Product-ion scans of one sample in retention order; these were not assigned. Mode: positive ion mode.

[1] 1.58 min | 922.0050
20-100% | 922.008
5-20% | 301.140
0-5% | 302.144 / 602.012

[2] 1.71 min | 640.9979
20-100% | 602.024
5-20% | 603.024 / 582.023 / 517.997 / 542.003 / 455.985 / 522.005 / 385.155 / 539.990 / 601.918 / 562.000 / 371.974 / 637.980 / 331.009 / 622.036 / 435.988 / 601.957 / 619.907

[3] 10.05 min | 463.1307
20-100% | 225.044 / 299.062 / 223.065 / 300.060
5-20% | 226.046 / 281.048 / 285.008 / 207.034 / 301.062 / 283.033 / 167.056 / 224.065
0-5% | 227.039

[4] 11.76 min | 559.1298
20-100% | 559.131
5-20% | 287.009 / 223.065 / 227.041 / 301.062
0-5% | 225.043 / 357.072 / 286.011 / 358.061 / 226.045 / 207.038 / 300.068 / 302.070 / 229.030 / 299.059 / 288.003 / 285.012 / 267.004 / 169.053 / 179.108 / 283.055 / 355.068

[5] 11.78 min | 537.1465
20-100% | 285.012 / 225.043 / 355.069 / 223.064 / 299.062 / 356.078 / 224.066
5-20% | 286.010 / 300.061 / 267.000 / 281.053 / 357.075 / 226.045 / 303.018 / 227.041 / 207.029 / 301.063 / 359.028 / 268.997 / 287.004 / 283.031 / 371.109

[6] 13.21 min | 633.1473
20-100% | 633.153
5-20% | 355.066 / 301.060 / 223.065
0-5% | 300.064 / 225.047 / 356.071 / 226.046 / 357.073 / 167.057 / 227.038 / 375.071 / 359.039 / 224.071 / 501.251 / 361.023 / 310.174

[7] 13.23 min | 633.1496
20-100% | 633.150
5-20% | 357.067 / 356.068 / 223.065 / 225.052
0-5% | 355.073 / 301.056 / 285.010 / 224.064 / 358.074 / 287.012 / 299.065 / 226.046 / 286.014 / 300.063 / 361.039 / 227.042 / 371.107 / 343.012 / 360.042 / 373.101 / 362.018

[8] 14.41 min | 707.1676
20-100% | 707.169 / 595.470 / 134.980 / 596.465
5-20% | 573.482 / 597.481 / 335.252 / 261.226 / 574.490 / 357.069 / 359.033 / 119.086 / 223.065 / 355.072 / 575.502 / 149.134 / 262.225 / 301.058 / 361.031 / 109.099 / 300.057 / 599.500

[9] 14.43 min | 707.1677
20-100% | 707.169
5-20% | 595.472 / 134.984 / 357.070 / 287.005 / 596.478 / 355.068 / 573.495 / 356.071
0-5% | 223.065 / 301.059 / 225.049 / 285.008 / 359.033 / 362.030 / 286.010 / 361.029 / 360.030 / 299.069 / 300.061 / 597.480 / 574.498

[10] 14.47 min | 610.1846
20-100% | 355.071 / 285.010 / 239.093 / 299.061 / 167.056 / 356.070 / 357.070 / 240.096 / 286.010 / 419.000
5-20% | 149.046 / 281.051 / 415.039 / 267.001 / 300.062 / 419.991 / 303.017 / 400.986 / 221.088 / 344.974 / 225.046 / 301.058

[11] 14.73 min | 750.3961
20-100% | 709.382 / 710.387 / 711.377
5-20% | 712.384 / 693.351 / 709.280
0-5% | 711.302

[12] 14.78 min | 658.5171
20-100% | 401.265 / 402.270 / 658.508
5-20% | 375.243 / 403.275 / 125.019
0-5% | 193.090

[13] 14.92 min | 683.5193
20-100% | 401.266 / 683.523 / 402.270
5-20% | 403.280 / 573.490 / 125.023
0-5% | 135.118 / 575.503

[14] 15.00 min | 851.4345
20-100% | 683.520 / 401.266 / 684.528
5-20% | 402.275 / 685.524 / 684.461 / 683.443
0-5% | 623.500 / 575.512 / 162.910 / 345.155 / 121.102

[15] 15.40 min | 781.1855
20-100% | 781.188 / 355.071 / 357.065 / 361.032
5-20% | 356.068 / 358.066 / 301.062 / 299.066 / 285.010 / 432.094 / 360.027 / 224.064 / 300.056 / 359.030 / 223.065 / 225.064 / 371.100 / 286.012 / 362.029 / 372.105 / 430.089 / 429.092

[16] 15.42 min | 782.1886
20-100% | 782.189
5-20% | 357.067 / 356.071 / 358.064 / 299.067 / 361.031 / 225.066 / 355.065 / 373.105 / 301.062 / 184.069 / 223.063
0-5% | 375.092 / 300.063 / 359.030 / 362.027 / 303.052 / 360.027 / 224.064 / 302.062 / 226.049 / 167.058

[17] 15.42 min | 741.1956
20-100% | 299.062 / 359.028 / 167.055 / 300.063 / 225.043 / 239.096 / 415.039 / 355.069
5-20% | 344.976 / 285.010 / 301.060 / 149.046 / 281.051 / 360.027 / 168.056 / 416.037 / 221.086 / 341.017 / 240.100 / 361.027 / 417.039 / 429.090

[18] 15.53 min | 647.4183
20-100% | 647.421
5-20% | 479.233 / 535.296 / 423.180 / 591.357 / 441.290 / 645.529 / 368.111
0-5% | 253.193

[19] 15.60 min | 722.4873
20-100% | 551.328 / 495.265 / 607.389 / 685.431 / 663.450 / 148.999 / 552.327 / 608.393 / 496.264
5-20% | 439.206 / 597.487 / 609.384 / 595.474 / 664.454 / 135.119 / 383.136 / 599.493 / 575.499 / 175.148 / 598.475 / 612.475 / 261.217

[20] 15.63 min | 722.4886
20-100% | 495.265 / 551.328 / 607.389 / 663.454 / 685.433 / 552.333 / 496.270 / 608.394 / 664.452
5-20% | 439.201 / 148.998 / 609.391 / 553.331 / 597.481 / 440.211
0-5% | 665.461 / 575.501

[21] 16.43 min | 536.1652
20-100% | 282.279 / 299.062 / 300.061 / 167.057
5-20% | 281.055 / 281.297 / 299.306 / 344.972 / 283.277 / 359.035 / 426.802 / 225.043 / 227.019 / 149.053 / 195.095 / 221.085 / 301.061 / 286.009 / 284.289 / 406.796 / 415.032 / 477.214

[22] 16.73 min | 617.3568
20-100% | 219.175 / 540.011 / 615.587 / 558.018 / 393.975 / 455.996 / 338.126 / 477.983
5-20% | 220.176 / 351.123 / 475.988 / 373.987 / 123.115 / 615.484 / 351.962 / 413.974 / 396.956 / 415.974 / 168.004 / 203.139 / 259.172

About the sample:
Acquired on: maXis
Run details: run type: blank
Title: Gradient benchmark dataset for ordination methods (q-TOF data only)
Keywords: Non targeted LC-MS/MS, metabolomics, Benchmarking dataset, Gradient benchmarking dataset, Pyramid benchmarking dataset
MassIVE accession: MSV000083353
